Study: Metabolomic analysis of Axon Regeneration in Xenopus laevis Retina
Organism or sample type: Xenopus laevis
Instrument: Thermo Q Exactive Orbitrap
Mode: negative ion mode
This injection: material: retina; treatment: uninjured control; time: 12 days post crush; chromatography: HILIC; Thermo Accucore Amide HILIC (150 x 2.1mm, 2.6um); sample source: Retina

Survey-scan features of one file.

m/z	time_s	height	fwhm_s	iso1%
186.1030	12	3.2e4	10	-
128.9585	12	3.0e4	4	-
172.8671	12	2.8e4	9	-
158.8458	12	1.9e4	9	-
316.9480	12	1.8e4	3	-
182.8960	12	1.6e4	9	-
179.9021	12	1.2e4	5	-
188.9325	12	1.0e4	12	-
128.8770	12	5.6e3	12	-
287.1514	13	4.8e3	6	-
87.7190	13	4.4e3	3	-
112.9869	14	4.5e3	7	-
194.9880	16	2.1e4	5	-
105.9592	17	2.3e4	5	-
112.9862	17	5.0e3	10	-
82.9706	20	5.8e4	9	-
180.9724	20	5.2e4	4	-
248.9605	20	3.4e4	4	-
107.9927	20	3.4e4	6	-
128.9585	20	2.2e4	5	-
129.9748	20	1.7e4	5	-
316.9480	20	1.7e4	4	-
384.9357	20	1.2e4	4	-
179.9021	20	1.2e4	5	-
238.9316	20	6.8e3	5	-
257.7680	20	5.2e3	10	-
306.9192	20	4.1e3	15	-
310.9619	20	4.1e3	25	-
257.9190	20	3.4e3	8	-
123.9009	21	7.3e4	7	-
159.8685	21	7.3e4	9	-
307.9609	21	6.8e4	6	-
180.8990	21	6.3e4	5	-
170.8701	21	5.2e4	5	-
177.8648	21	5.1e4	14	-
186.1030	21	5.0e4	6	-
178.8797	21	4.3e4	30	-
146.9377	21	3.7e4	4	-
189.9310	21	3.3e4	5	-
172.8671	21	2.9e4	5	-
176.8166	21	2.8e4	6	-
135.9700	21	2.5e4	5	-
98.9056	21	2.3e4	8	-
138.0046	21	2.3e4	10	-
158.8458	21	2.3e4	3	-
194.9881	21	2.2e4	7	-
182.8960	21	2.2e4	5	-
230.7661	21	1.7e4	6	-
258.9160	21	1.5e4	5	-
136.9088	21	1.5e4	4	-
234.7614	21	1.4e4	4	-
166.8324	21	1.2e4	6	-
326.8300	21	1.1e4	4	-
185.8651	21	1.0e4	4	-
231.9315	21	9.7e3	6	-
126.8799	21	9.4e3	4	-
197.8893	21	9.0e3	4	-
248.8870	21	8.4e3	5	-
128.8770	21	7.9e3	4	-
226.8012	21	7.1e3	8	-
311.1688	21	6.7e3	5	-
162.8654	21	6.6e3	12	-
145.9408	21	6.1e3	4	-
158.9777	21	5.6e3	4	-
141.8671	21	5.6e3	13	-
335.8621	21	4.8e3	6	-
228.7984	21	4.8e3	13	-
156.8727	21	4.5e3	5	-
318.7983	21	3.6e3	6	-
161.8842	21	3.3e3	9	-
498.7842	21	2.9e3	4	-
123.9010	23	6.3e4	6	-
156.0558	23	1.1e4	9	-
180.9724	26	7.1e4	4	-
170.8701	26	5.7e4	4	-
248.9604	26	4.3e4	4	-
172.8671	26	3.8e4	4	-
178.8148	26	3.8e4	10	-
189.9309	26	3.6e4	4	-
146.9377	26	3.5e4	4	-
128.9585	26	3.1e4	4	-
132.8694	26	2.8e4	8	-
160.8428	26	2.7e4	4	-
232.7634	26	2.6e4	4	-
132.8641	26	2.6e4	17	-
224.8033	26	2.5e4	4	-
316.9480	26	2.1e4	4	-
135.9700	26	2.0e4	3	-
172.0833	26	1.9e4	9	-
136.9088	26	1.7e4	7	-
191.8545	26	1.4e4	4	-
134.8609	26	1.3e4	6	-
102.9556	26	1.2e4	4	-
132.8633	26	1.2e4	4	-
308.9642	26	1.0e4	19	-
253.7726	26	7.7e3	20	-
136.8646	26	7.0e3	20	-
216.8767	26	6.6e3	19	-
134.9060	26	5.2e3	26	-
159.8443	26	5.0e3	6	-
115.0025	26	3.6e3	14	-
132.8726	28	3.1e3	12	-
230.8275	29	3.8e3	25	-
183.8571	29	3.7e3	23	-
248.9606	30	6.8e4	3	-
167.8359	30	5.3e4	89	-
177.8648	30	5.2e4	15	-
128.9586	30	5.2e4	6	-
146.9377	30	5.0e4	3	-
129.9748	30	4.5e4	4	-
172.8672	30	4.5e4	5	-
316.9482	30	3.4e4	4	-
158.8459	30	2.9e4	6	-
182.8961	30	2.8e4	6	-
258.9161	30	2.7e4	5	-
235.9260	30	2.4e4	6	-
384.9359	30	2.0e4	4	-
336.8591	30	1.7e4	9	-
191.8546	30	1.7e4	5	-
187.8937	30	1.7e4	45	-
138.0046	30	1.6e4	7	-
166.8324	30	1.5e4	6	-
126.8799	30	1.4e4	4	-
264.9347	30	1.4e4	6	-
326.8301	30	1.4e4	8	-
325.1845	30	1.4e4	7	-
196.9465	30	1.3e4	9	-
209.8334	30	1.3e4	6	-
160.8683	30	1.3e4	75	-
146.9651	30	1.3e4	4	-
248.8870	30	1.3e4	7	-
332.9222	30	1.1e4	6	-
255.8223	30	9.7e3	5	-
128.8771	30	9.0e3	8	-
225.8971	30	8.9e3	7	-
171.8703	30	7.9e3	5	-
207.9182	30	7.9e3	9	-
226.8011	30	7.8e3	4	-
191.9284	30	7.6e3	10	-
102.9555	30	7.1e3	4	-
215.8682	30	7.1e3	9	-
306.9194	30	6.1e3	9	-
197.9628	30	6.1e3	8	-
182.8099	30	5.9e3	10	-
217.8653	30	4.9e3	5	-
94.0034	30	4.3e3	10	-
156.8726	30	3.3e3	18	-
203.7986	30	3.0e3	21	-
116.9274	30	3.0e3	8	-
199.8864	30	3.0e3	6	-
170.8701	31	6.6e4	5	-
305.9634	31	6.4e4	15	-
307.9609	31	5.9e4	16	-
189.9310	31	4.0e4	5	-
173.0843	31	2.7e4	18	-
309.9585	31	2.4e4	15	-
230.7662	31	2.0e4	5	-
232.7639	31	2.0e4	5	-
234.7614	31	1.7e4	6	-
214.8796	31	1.5e4	5	-
179.9021	31	1.3e4	5	-
185.8651	31	9.5e3	7	-
197.8893	31	9.1e3	10	-
311.1688	31	8.4e3	8	-
145.9408	31	8.4e3	10	-
231.9315	31	8.0e3	4	-
316.8014	31	6.6e3	9	-
169.8732	31	6.3e3	7	-
174.8642	31	6.1e3	17	-
181.8993	31	5.9e3	7	-
236.7587	31	5.4e3	9	-
124.9540	31	4.3e3	12	-
315.8043	31	3.4e3	9	-
158.8700	32	4.4e4	14	-
180.8990	32	4.2e4	6	-
105.9592	32	3.2e4	23	-
98.9056	32	2.9e4	7	-
135.9700	32	1.8e4	6	-
139.8960	32	1.6e4	13	-
82.9529	32	1.1e4	7	-
188.9326	32	1.1e4	5	-
154.9228	32	1.0e4	10	-
118.0135	32	8.2e3	4	-
104.9527	32	6.9e3	9	-
189.8917	32	6.3e3	6	-
189.8372	32	6.0e3	8	-
98.9479	32	4.1e3	6	-
191.8890	32	4.0e3	9	-
297.1533	32	3.6e3	6	-
332.7885	32	3.5e3	23	-
222.7973	32	3.3e3	15	-
428.1214	32	3.2e3	14	-
342.8173	32	3.0e3	24	-
134.8598	33	5.9e3	9	-
84.9499	33	3.9e3	20	-
202.8688	33	3.2e3	7	-
308.7697	33	3.0e3	20	-
144.9908	34	3.0e4	10	-
789.4316	34	4.1e3	6	-
241.7906	34	4.0e3	9	-
161.8842	34	3.1e3	10	-
173.0843	35	3.0e4	4	-
134.8616	35	1.8e4	9	-
181.8603	35	1.2e4	26	-
235.8247	36	4.9e3	17	-
200.1188	39	4.7e4	26	-
68.9944	39	3.0e4	20	-
173.0843	39	2.7e4	17	-
226.8014	39	6.5e3	13	-
189.8575	40	6.3e4	4	-
82.9706	40	6.0e4	10	-
186.1030	40	5.7e4	7	-
180.8989	40	4.6e4	7	-
180.9723	40	4.6e4	3	-
137.0081	40	3.2e4	4	-
189.9310	40	2.9e4	5	-
128.9585	40	2.7e4	5	-
129.9748	40	1.9e4	5	-
135.9700	40	1.8e4	5	-
258.9160	40	1.3e4	5	-
336.8590	40	1.1e4	5	-
192.9283	40	1.1e4	4	-
188.9325	40	9.0e3	5	-
118.0134	40	8.4e3	6	-
264.9346	40	8.2e3	4	-
339.2001	40	6.8e3	5	-
263.1151	40	6.3e3	6	-
172.0931	40	6.1e3	10	-
104.9527	40	5.5e3	9	-
297.1531	40	3.6e3	9	-
248.9604	42	3.8e4	5	-
146.9377	42	3.1e4	5	-
316.9480	42	1.9e4	5	-
138.0045	42	1.9e4	8	-
182.8961	42	1.7e4	6	-
196.9464	42	8.7e3	8	-
197.8893	42	7.6e3	6	-
332.9221	42	6.4e3	9	-
452.9232	42	5.3e3	6	-
194.9237	42	4.1e3	8	-
386.8416	42	3.6e3	10	-
159.8778	42	3.5e3	9	-
223.7921	42	2.9e3	6	-
87.7174	43	3.4e3	15	-
92.0059	44	4.9e4	6	-
142.8957	46	6.8e4	9	-
177.8648	46	4.2e4	12	-
107.9926	46	2.3e4	4	-
139.8960	46	9.9e3	7	-
159.8685	47	5.4e4	5	-
189.8574	47	4.3e4	7	-
132.8642	47	1.4e4	14	-
226.8014	47	4.8e3	5	-
186.1030	48	5.0e4	12	-
178.8797	48	4.0e4	15	-
68.9944	48	2.7e4	6	-
138.0046	48	1.6e4	9	-
172.0832	48	1.6e4	15	-
202.8695	49	3.2e3	16	-
187.8604	52	5.8e4	4	-
82.9706	52	5.2e4	4	-
137.0081	52	2.7e4	3	-
134.8607	52	1.5e4	8	-
135.9700	52	1.5e4	10	-
146.9650	52	8.3e3	9	-
189.8918	52	7.2e3	16	-
223.7919	52	3.8e3	7	-
112.9815	52	3.7e3	6	-
114.9006	52	3.6e3	36	-
222.7973	52	3.1e3	9	-
107.9927	53	4.0e4	5	-
158.8700	54	3.9e4	18	-
169.8343	54	8.8e3	14	-
180.8990	57	7.2e4	4	-
180.9724	57	7.0e4	4	-
170.8701	57	6.5e4	4	-
125.8992	57	6.5e4	9	-
178.8797	57	6.2e4	8	-
164.0040	57	6.1e4	16	-
201.8015	57	5.7e4	16	-
248.9605	57	5.1e4	4	-
125.8980	57	4.4e4	9	-
309.9586	57	4.2e4	4	-
146.9377	57	4.0e4	4	-
189.9310	57	4.0e4	4	-
176.8167	57	3.6e4	5	-
172.8671	57	3.5e4	4	-
144.9908	57	3.2e4	22	-
128.9585	57	3.2e4	4	-
193.8150	57	3.1e4	5	-
158.8459	57	3.0e4	4	-
68.9944	57	2.9e4	8	-
134.8673	57	2.9e4	5	-
138.0046	57	2.9e4	7	-
129.9748	57	2.5e4	4	-
98.9056	57	2.5e4	10	-
224.8034	57	2.4e4	5	-
316.9481	57	2.4e4	4	-
134.8679	57	2.3e4	6	-
182.8961	57	2.3e4	4	-
258.9160	57	2.1e4	4	-
186.0013	57	2.1e4	4	-
232.7639	57	2.0e4	9	-
134.8605	57	1.8e4	13	-
230.7661	57	1.8e4	4	-
166.8324	57	1.7e4	4	-
191.8545	57	1.6e4	4	-
383.1574	57	1.6e4	4	-
179.9021	57	1.6e4	4	-
234.7614	57	1.6e4	4	-
214.8796	57	1.5e4	4	-
126.8800	57	1.4e4	5	-
161.8416	57	1.4e4	4	-
257.8193	57	1.3e4	4	-
255.8221	57	1.3e4	4	-
181.8602	57	1.2e4	19	-
384.9358	57	1.2e4	4	-
226.8014	57	1.0e4	17	-
188.9325	57	1.0e4	4	-
231.9315	57	9.8e3	6	-
185.8651	57	9.6e3	4	-
196.9464	57	9.6e3	4	-
128.8771	57	9.0e3	4	-
255.7705	57	9.0e3	5	-
248.8870	57	9.0e3	4	-
214.8326	57	8.5e3	9	-
264.9346	57	8.3e3	4	-
174.8642	57	8.3e3	5	-
197.8893	57	8.2e3	5	-
119.9459	57	8.0e3	6	-
156.8722	57	7.9e3	12	-
135.0037	57	7.9e3	8	-
311.9558	57	7.2e3	5	-
145.9408	57	6.8e3	15	-
158.9778	57	6.4e3	5	-
452.9231	57	6.0e3	3	-
223.8037	57	5.3e3	15	-
306.7726	57	4.8e3	16	-
236.7588	57	4.8e3	10	-
259.8163	57	4.8e3	8	-
269.9867	57	4.0e3	16	-
321.9765	57	3.9e3	9	-
498.7845	57	3.6e3	3	-
143.8912	57	3.6e3	13	-
296.9975	57	3.5e3	6	-
250.8841	57	3.3e3	6	-
224.8267	57	3.2e3	5	-
529.6426	57	3.1e3	26	-
308.7697	57	2.9e3	7	-
82.9706	58	6.0e4	17	-
107.9927	58	3.3e4	13	-
93.0067	58	1.8e4	5	-
789.4263	60	3.1e3	8	-
68.9944	61	2.7e4	5	-
105.9592	62	3.6e4	27	-
134.8672	62	3.3e4	4	-
230.7661	62	1.7e4	7	-
156.0558	62	1.6e4	8	-
234.7614	62	1.5e4	7	-
102.9556	62	1.3e4	5	-
139.8960	62	1.3e4	4	-
192.9283	62	1.1e4	4	-
336.8591	62	8.9e3	8	-
335.8622	62	6.8e3	5	-
156.8725	62	4.8e3	13	-
265.8510	62	4.7e3	7	-
115.0025	62	4.0e3	8	-
178.8797	64	5.9e4	8	-
201.8015	66	6.8e4	10	-
180.8990	66	6.4e4	7	-
170.8701	66	5.9e4	7	-
137.0081	66	5.5e4	4	-
164.0040	66	5.2e4	6	-
248.9605	66	5.2e4	4	-
128.9585	66	4.0e4	4	-
205.8392	66	3.7e4	12	-
146.9377	66	3.7e4	7	-
129.9748	66	3.3e4	4	-
138.0046	66	2.7e4	7	-
182.8961	66	2.5e4	7	-
316.9480	66	2.2e4	4	-
156.0558	66	1.7e4	5	-
161.8416	66	1.5e4	7	-
136.9088	66	1.4e4	8	-
196.9465	66	1.2e4	5	-
188.9325	66	1.2e4	5	-
126.8799	66	1.1e4	7	-
384.9357	66	1.1e4	5	-
112.9868	66	1.1e4	8	-
112.9823	66	1.1e4	7	-
146.9650	66	9.8e3	6	-
248.8870	66	9.6e3	7	-
207.9182	66	8.4e3	8	-
169.8732	66	8.3e3	7	-
238.9316	66	7.6e3	7	-
185.8651	66	7.2e3	7	-
171.8703	66	7.1e3	10	-
332.9222	66	7.1e3	20	-
197.9627	66	7.0e3	6	-
155.8766	66	4.3e3	7	-
